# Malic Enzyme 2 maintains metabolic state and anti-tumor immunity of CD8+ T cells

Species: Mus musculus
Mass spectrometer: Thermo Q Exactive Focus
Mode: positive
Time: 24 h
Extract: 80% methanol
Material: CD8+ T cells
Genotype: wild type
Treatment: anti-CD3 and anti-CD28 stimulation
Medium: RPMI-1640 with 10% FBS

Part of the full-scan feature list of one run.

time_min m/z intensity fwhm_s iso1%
2.63 432.238 4.6e7 6 26
2.63 437.193 1.3e7 8 25
2.63 119.086 7.1e6 6 1
2.63 281.138 5.5e6 6 17
2.63 846.442 4.5e6 5 56
2.63 453.167 4.2e6 8 26
2.63 135.080 3.3e6 6 9
2.63 460.269 3.2e6 8 31
2.66 272.258 3.2e6 5 15
2.69 228.196 2.1e7 11 13
2.69 532.384 4.0e6 5 34
2.72 576.411 3.8e6 6 31
2.75 620.437 4.8e6 5 31
2.76 355.063 5.4e6 5 22
2.78 316.321 7.3e6 5 21
2.78 664.463 4.2e6 5 37
2.78 130.159 2.7e6 33 -
2.78 104.107 2.6e6 43 -
2.82 288.290 2.3e7 5 19
2.82 708.489 3.0e6 6 43
2.86 752.516 2.4e6 15 38
2.95 335.106 2.6e7 7 17
2.95 160.043 1.5e7 7 7
2.95 176.071 1.4e7 7 10
2.95 357.088 8.9e6 6 19
2.98 464.283 4.2e6 5 29
3.01 356.352 1.2e7 5 23
3.02 302.305 1.4e8 5 19
3.02 288.290 4.6e7 6 18
3.02 330.337 4.1e7 4 22
3.02 858.601 2.9e7 5 54
3.02 830.569 2.0e7 5 52
3.02 309.127 1.9e7 6 14
3.02 316.321 1.5e7 5 20
3.02 856.585 1.2e7 5 48
3.02 794.606 9.4e6 5 48
3.02 854.569 7.6e6 5 57
3.02 358.368 6.8e6 5 23
3.02 346.331 4.6e6 5 17
3.02 886.632 4.2e6 5 39
3.02 882.601 3.6e6 5 65
3.04 274.274 2.5e8 7 17
3.04 782.570 1.7e8 5 49
3.04 808.585 9.7e7 5 53
3.04 806.569 6.0e7 5 48
3.04 780.554 3.7e7 5 51
3.04 758.570 3.4e7 5 53
3.04 832.585 3.0e7 5 54
3.04 834.601 2.4e7 5 53
3.04 732.554 2.2e7 5 45
3.04 754.538 1.7e7 5 42
3.04 756.554 1.3e7 5 50
3.04 804.553 9.1e6 5 48
3.04 730.538 9.0e6 5 44
3.04 318.300 8.7e6 6 21
3.04 768.590 8.2e6 5 39
3.04 768.555 6.1e6 5 49
3.04 704.523 5.0e6 5 49
3.04 792.590 4.7e6 5 63
3.04 89.843 4.6e6 5 -
3.04 794.570 4.2e6 4 64
3.04 712.528 3.6e6 5 46
3.04 778.538 3.4e6 5 47
3.04 796.585 3.0e6 5 48
3.04 89.619 2.8e6 4 -
3.04 740.559 2.6e6 4 36
3.05 760.586 1.0e7 5 42
3.05 706.539 3.9e6 5 41
3.07 400.342 1.3e7 6 28
3.07 438.298 3.8e6 5 30
3.07 426.358 3.7e6 6 32
3.07 701.559 2.9e6 5 55
3.07 466.329 2.6e6 5 28
3.08 524.371 4.6e7 5 29
3.08 482.324 1.2e7 5 28
3.08 226.180 5.9e6 7 12
3.08 550.387 2.6e6 5 36
3.08 548.371 2.5e6 5 32
3.10 496.340 4.0e7 5 28
3.10 290.269 1.7e7 8 16
3.10 522.355 1.5e7 5 25
3.10 546.354 5.0e6 5 29
3.10 454.293 4.3e6 5 26
3.10 544.339 3.3e6 5 39
3.10 266.173 2.7e6 5 15
3.11 246.243 1.5e7 7 15
3.11 518.322 3.8e6 5 29
3.13 382.441 1.0e7 5 27
3.14 332.331 7.8e6 5 23
3.17 304.300 4.7e7 5 22
3.17 543.343 5.1e6 18 30
3.17 507.272 3.5e6 16 33
3.19 473.265 8.1e6 22 29
3.19 437.193 4.6e6 18 27
3.27 258.279 2.8e6 9 17
3.39 230.248 5.5e6 12 15
3.54 335.106 5.0e6 9 18
3.54 176.071 2.9e6 9 11
3.54 357.088 2.5e6 8 18
3.56 160.043 3.2e6 7 7
3.57 309.127 7.5e6 7 17
3.57 338.342 2.7e6 14 24
3.57 290.269 2.5e6 6 16
3.59 226.180 4.3e6 6 14
3.67 304.300 6.3e6 5 21
4.72 808.585 5.4e6 14 51
4.77 782.570 1.0e7 13 51
4.77 810.601 2.6e6 17 51
4.95 758.570 3.0e6 15 46
7.74 712.068 3.4e6 212 -
7.75 179.041 2.5e6 56 -
7.81 338.050 2.5e6 218 -
7.81 552.060 2.4e6 210 -
7.83 715.064 1.2e7 222 -
7.84 714.065 3.5e6 213 -
7.87 717.061 6.6e6 218 -
7.87 709.073 5.8e6 223 -
7.90 524.371 5.0e7 5 30
7.90 544.340 2.5e6 5 30
7.90 546.355 2.5e6 5 27
7.92 522.356 2.0e7 5 32
7.92 713.067 1.5e7 225 -
7.92 711.070 1.2e7 223 -
7.92 510.355 2.8e6 4 29
7.92 177.043 2.6e6 153 -
7.93 496.340 8.9e7 5 26
7.93 719.058 2.7e6 211 9
7.93 520.340 2.7e6 5 30
7.93 179.041 2.4e6 17 -
7.95 482.324 5.6e6 5 23
7.95 482.360 4.8e6 5 26
7.95 494.324 3.1e6 5 26
8.44 140.002 4.6e6 7 -
8.48 114.066 2.7e6 10 5
8.57 140.002 6.6e6 9 -
8.82 158.013 3.2e6 26 -
8.88 140.002 8.3e6 8 -
8.98 532.124 4.0e6 12 24
8.98 158.013 3.6e6 9 -
8.98 188.176 2.5e6 10 -
9.07 158.013 3.8e6 8 -
9.13 140.002 9.4e6 9 -
9.13 181.029 5.2e6 47 -
9.13 174.160 4.0e6 9 -
9.13 188.176 3.2e6 9 -
9.19 158.013 3.6e6 5 -
9.25 188.176 3.7e6 16 10
9.27 72.081 3.2e6 19 6
9.33 118.086 2.8e6 10 -
9.36 353.117 5.0e6 12 17
9.37 118.086 2.9e6 4 -
9.39 158.012 4.9e6 12 -
9.47 140.002 1.5e7 11 4
9.47 181.028 8.2e6 23 7
9.47 158.012 5.8e6 11 4
9.47 165.051 2.8e6 61 7
9.47 98.975 2.5e6 11 4
9.54 118.086 4.0e6 13 -
9.74 118.086 4.4e6 9 -
9.74 335.106 3.2e6 11 17
9.77 232.154 6.4e6 8 11
9.79 126.022 9.3e6 15 2
9.79 132.102 6.1e6 12 -
9.79 353.117 5.7e6 10 17
9.79 120.081 3.0e6 12 10
9.80 166.086 6.2e6 17 11
9.82 86.096 3.1e6 12 -
9.88 132.102 8.3e6 5 -
9.88 86.096 4.8e6 6 -
9.97 132.102 1.1e7 7 -
9.97 118.086 6.5e6 16 -
9.97 86.096 5.2e6 6 -
10.06 86.096 7.1e6 6 7
10.08 132.102 1.9e7 8 6
10.11 86.096 8.4e6 20 6
10.14 126.022 4.7e6 6 -
10.29 126.022 4.0e6 13 -
10.33 104.992 2.7e6 7 -
10.36 140.002 5.1e6 5 -
10.39 132.102 6.8e6 4 -
10.39 104.992 2.9e6 4 -
10.44 104.992 3.2e6 4 -
10.50 118.086 1.3e7 15 0
10.53 86.096 6.6e6 6 -
10.56 132.102 1.3e7 14 -
10.56 104.992 3.4e6 6 -
10.58 86.096 7.5e6 6 -
10.59 181.028 5.2e6 18 -
10.62 118.086 1.3e7 6 -
10.65 118.086 1.4e7 9 -
10.65 86.096 6.8e6 11 -
10.68 218.139 2.5e6 8 11
10.71 140.002 1.3e7 18 -
10.71 104.992 4.7e6 9 -
10.81 118.086 1.6e7 7 -
10.81 104.992 5.3e6 6 -
10.81 126.022 4.3e6 13 -
10.85 181.028 9.9e6 15 7
10.85 158.012 7.3e6 67 5
10.85 126.022 4.8e6 3 -
10.85 262.981 3.9e6 15 6
10.85 180.978 3.3e6 46 5
10.87 140.002 1.8e7 16 4
10.87 104.992 5.5e6 16 -
10.87 165.051 3.3e6 26 7
10.87 188.176 3.3e6 34 9
10.87 98.975 2.8e6 15 -
10.87 72.081 2.7e6 64 6
10.90 118.086 2.4e7 4 -
10.90 126.022 8.5e6 15 -
10.91 118.086 3.2e7 4 -
10.97 118.086 7.6e7 8 0
10.97 140.068 1.1e7 8 5
10.97 119.090 3.9e6 7 2
11.05 118.086 2.6e7 5 -
11.11 140.002 1.4e7 9 -
11.18 165.051 2.5e6 15 -
11.18 98.975 2.5e6 15 -
11.20 140.002 1.5e7 5 -
11.28 104.992 5.3e6 13 -
11.29 126.022 5.8e6 5 -
11.32 140.002 1.6e7 5 -
11.34 104.107 4.7e6 3 -
11.35 140.002 1.7e7 11 -
11.35 165.051 2.7e6 10 -
11.35 98.975 2.5e6 5 -
11.37 104.107 3.6e7 3 -
11.37 181.028 9.2e6 9 -
11.41 104.107 1.1e8 5 0
11.44 104.107 1.3e8 4 0
11.44 105.110 6.9e6 9 4
11.47 104.107 1.3e8 7 0
11.47 126.022 1.3e7 11 -
11.47 181.028 9.3e6 7 -
11.47 105.110 7.3e6 15 3
11.47 165.051 2.9e6 11 -
11.47 98.975 2.6e6 15 3
11.53 126.022 1.6e7 5 -
11.56 104.107 1.3e8 5 0
11.56 104.992 5.0e6 12 -
11.58 165.051 2.5e6 9 -
11.59 142.134 2.5e6 6 9
11.64 104.107 1.1e8 7 -
11.67 215.100 2.9e6 25 -
11.69 126.022 2.2e7 10 2
11.69 116.071 3.9e6 5 -
11.70 193.118 1.9e7 15 0
11.73 104.107 2.4e7 4 -
11.73 126.022 2.3e7 6 2
11.73 148.004 2.8e6 21 3
11.75 72.081 4.0e6 12 -
11.76 169.986 3.0e6 14 -
11.78 104.107 1.7e7 4 -
11.78 122.081 6.5e6 8 -
11.79 72.081 4.2e6 9 6
11.79 118.086 4.1e6 7 6
11.79 104.992 2.9e6 5 -
11.87 104.992 2.9e6 25 -
11.88 118.086 2.8e6 7 -
11.90 158.012 2.8e6 12 -
11.91 204.123 1.9e8 8 10
11.91 116.071 7.2e6 8 -
11.91 140.002 6.9e6 10 -
11.91 181.028 4.0e6 19 -
11.94 122.081 1.6e7 7 -
11.94 72.081 2.6e6 7 -
12.02 116.071 9.9e6 6 -
12.04 205.068 9.7e6 18 7
12.07 116.071 1.0e7 4 -
12.07 104.107 4.4e6 5 -
12.08 104.071 4.9e6 8 -
12.10 122.081 1.0e8 9 -
12.13 158.012 2.4e6 7 -
12.19 104.071 1.3e7 8 5
12.19 144.063 3.1e6 9 4
12.20 122.081 1.5e8 9 4
12.22 116.071 1.2e7 6 -
12.29 181.028 2.8e6 9 -
12.31 116.071 3.6e7 5 0
12.31 203.053 3.1e7 35 7
12.31 383.116 5.1e6 36 14
12.35 116.071 3.8e7 8 0
12.37 70.065 2.9e6 13 10
12.43 248.149 4.3e6 8 11
12.45 240.095 1.9e7 9 9
12.45 218.113 2.8e6 9 9
12.57 140.002 6.4e6 7 -
12.79 74.096 2.6e6 14 -
12.93 74.096 3.0e6 11 -
12.95 140.002 7.0e6 7 -
12.95 160.108 3.5e6 13 7
12.97 181.028 3.2e6 41 -
13.09 140.002 7.9e6 6 -
13.18 140.002 8.5e6 5 -
13.18 148.060 5.5e6 24 -
13.18 74.096 3.8e6 18 -
13.18 181.028 3.4e6 13 -
13.18 132.077 2.6e6 13 -
13.27 132.077 3.1e6 5 -
13.34 140.002 9.6e6 9 -
13.34 132.077 3.5e6 4 -
13.36 132.066 3.5e6 16 -
13.38 181.028 4.1e6 12 -
13.38 74.096 3.4e6 8 -
13.40 106.086 3.0e6 5 -
13.45 106.086 4.7e6 4 -
13.47 132.077 1.1e7 5 -
13.53 132.077 4.3e7 8 4
13.53 140.002 1.3e7 12 -
13.55 308.091 1.3e7 38 -
13.55 148.060 6.3e6 19 -
13.55 106.086 5.1e6 6 -
13.55 330.073 3.1e6 38 -
13.57 181.028 5.4e6 8 -
13.64 140.002 1.6e7 6 -
13.66 162.112 1.1e8 8 8
13.66 74.096 3.9e6 18 -
13.68 147.076 2.7e6 13 -
13.72 130.050 2.9e6 10 -
13.72 98.975 2.7e6 8 -
13.74 181.028 6.3e6 8 7
13.77 158.012 4.1e6 31 -
13.79 169.058 4.9e6 4 -
13.86 74.096 3.9e6 12 -
13.88 200.023 2.5e6 64 -
13.90 191.040 2.5e6 12 6
13.92 130.050 3.7e7 9 -
13.92 169.058 9.5e6 8 5
13.94 147.076 3.4e7 7 -
13.94 84.044 1.6e7 5 -
13.94 102.055 5.1e6 5 -
13.94 104.071 3.6e6 5 -
13.96 308.091 8.8e7 6 11
13.96 148.060 8.2e7 6 5
13.96 330.073 1.3e7 5 11
13.96 185.032 5.8e6 8 6
13.96 229.155 4.3e6 6 10
13.96 87.044 2.5e6 6 -
13.98 346.047 1.3e7 6 11
13.98 368.029 2.5e6 6 10
14.00 133.061 5.4e6 12 -
14.00 158.012 3.4e6 5 -
14.00 384.003 3.0e6 7 -
14.05 136.940 1.7e7 4 -
14.05 94.930 6.8e6 4 -
14.07 134.045 1.2e7 8 5
14.07 146.118 1.1e7 7 7
14.10 209.956 9.4e6 10 5
14.10 247.912 5.0e6 11 5
14.12 296.066 4.6e7 6 8
14.12 258.110 3.7e7 6 9
14.12 280.092 2.5e6 6 7
14.19 160.133 1.5e7 8 10
14.19 306.075 3.7e6 7 12
14.19 216.063 3.6e6 6 -
14.19 361.058 3.4e6 7 11
14.19 254.019 2.7e6 6 -
14.22 294.929 3.2e6 24 -
14.24 218.943 3.4e6 25 -
14.26 94.930 1.7e7 5 -
14.28 136.940 4.3e7 5 -
14.28 212.842 1.3e7 7 -
14.28 174.886 5.6e6 5 -
14.28 268.809 2.9e6 7 -
14.28 214.840 2.7e6 5 -
14.31 234.917 1.2e7 18 -
14.31 332.894 3.7e6 15 -
14.31 236.915 2.6e6 18 -
14.33 176.875 4.8e7 18 -
14.33 178.873 1.0e7 17 -
14.33 138.938 7.2e6 21 -
14.33 96.928 3.2e6 19 -
14.35 136.940 4.5e7 7 -
14.35 160.901 6.9e6 22 -
14.38 94.930 1.9e7 8 -
14.38 158.012 2.8e6 19 -
14.40 356.076 3.0e6 7 -
14.42 664.117 8.4e6 5 23
14.44 340.081 6.4e6 5 10
14.44 160.901 5.8e6 4 -
14.44 181.028 4.4e6 5 -
14.46 104.992 3.4e6 5 -
14.46 322.070 3.3e6 7 9
14.49 144.927 5.4e6 5 -
14.51 202.969 2.8e6 19 -
14.53 180.904 1.1e7 11 -
14.53 278.881 7.5e6 7 -
14.53 300.863 4.1e6 8 -
14.53 518.799 2.5e6 10 -
14.55 142.948 1.2e8 8 -
14.55 186.995 5.3e7 5 -
14.55 398.839 5.1e6 7 -
14.57 240.925 1.6e7 8 -
14.57 120.966 4.7e6 8 -
14.57 338.902 4.2e6 7 -
14.59 262.907 1.2e8 8 -
14.59 382.865 7.3e7 7 -
14.59 502.824 2.9e7 7 -
14.59 622.783 1.8e7 7 -
14.59 600.801 1.0e7 6 -
